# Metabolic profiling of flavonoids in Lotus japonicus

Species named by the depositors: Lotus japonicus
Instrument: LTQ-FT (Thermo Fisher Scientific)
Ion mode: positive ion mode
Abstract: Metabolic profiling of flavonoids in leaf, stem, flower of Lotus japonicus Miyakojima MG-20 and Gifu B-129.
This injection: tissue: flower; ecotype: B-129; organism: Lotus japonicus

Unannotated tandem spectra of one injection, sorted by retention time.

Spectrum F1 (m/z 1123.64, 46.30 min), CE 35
863.45, 20
898.59, 23
994.52, 86
995.53, 45
1037.64, 30
1038.69, 30
1065.60, 999
1066.67, 597
1067.66, 168
1095.66, 33
1096.69, 21
1105.65, 214
1106.66, 149
1107.65, 50

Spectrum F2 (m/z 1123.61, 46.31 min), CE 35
994.54, 100
995.53, 56
1037.67, 22
1038.76, 24
1065.63, 999
1066.67, 574
1067.75, 193
1095.62, 39
1096.61, 21
1105.64, 241
1106.65, 164
1107.73, 41

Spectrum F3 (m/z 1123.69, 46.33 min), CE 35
898.54, 21
994.51, 76
995.60, 46
1037.65, 39
1038.67, 28
1065.61, 999
1066.65, 668
1067.62, 219
1095.62, 27
1096.67, 20
1105.65, 231
1106.69, 170
1107.72, 41

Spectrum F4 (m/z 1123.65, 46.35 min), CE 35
863.53, 26
994.59, 65
995.63, 50
1037.67, 26
1065.64, 999
1066.65, 651
1067.63, 207
1095.63, 32
1096.63, 22
1105.64, 250
1106.63, 155
1107.70, 49

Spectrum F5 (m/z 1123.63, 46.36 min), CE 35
863.57, 30
994.54, 76
995.49, 39
1037.60, 36
1038.62, 20
1065.57, 999
1066.64, 680
1067.73, 213
1095.65, 42
1105.66, 261
1106.69, 188
1107.77, 68

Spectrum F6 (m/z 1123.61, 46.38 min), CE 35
863.49, 20
898.50, 21
948.53, 22
994.60, 84
995.61, 40
1037.58, 35
1038.76, 30
1065.65, 999
1066.64, 595
1067.65, 175
1095.63, 35
1096.67, 23
1105.65, 215
1106.69, 150
1107.73, 64

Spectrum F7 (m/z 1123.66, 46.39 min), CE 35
863.40, 30
994.58, 81
995.61, 43
1037.71, 47
1038.70, 21
1061.77, 26
1065.60, 999
1066.61, 592
1067.61, 190
1095.59, 24
1105.65, 236
1106.68, 151
1107.73, 48

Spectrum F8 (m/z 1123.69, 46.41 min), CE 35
994.58, 68
995.62, 52
996.58, 23
1037.64, 34
1038.73, 25
1065.60, 999
1066.63, 674
1067.62, 211
1095.59, 35
1096.57, 27
1105.68, 236
1106.67, 157
1107.67, 51

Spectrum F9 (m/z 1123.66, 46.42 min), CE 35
863.50, 28
898.49, 22
994.58, 79
995.63, 35
1037.64, 28
1065.62, 999
1066.67, 618
1067.78, 185
1095.58, 34
1096.74, 21
1105.68, 211
1106.68, 160
1107.77, 43

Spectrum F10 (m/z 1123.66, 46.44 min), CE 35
863.41, 37
994.56, 72
995.62, 34
1037.61, 27
1065.63, 999
1066.65, 616
1067.73, 183
1095.62, 31
1096.61, 24
1105.68, 232
1106.65, 177
1107.62, 54

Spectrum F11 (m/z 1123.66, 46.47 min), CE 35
898.66, 23
948.64, 21
994.59, 77
995.65, 49
1037.61, 31
1038.71, 26
1065.65, 999
1066.68, 666
1067.77, 185
1095.63, 28
1096.65, 22
1105.65, 224
1106.72, 167
1107.84, 52

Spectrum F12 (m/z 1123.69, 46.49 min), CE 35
898.61, 24
994.52, 70
995.52, 35
1037.63, 35
1038.57, 25
1065.65, 999
1066.63, 565
1067.70, 187
1095.58, 25
1096.54, 23
1105.65, 249
1106.67, 164
1107.72, 50
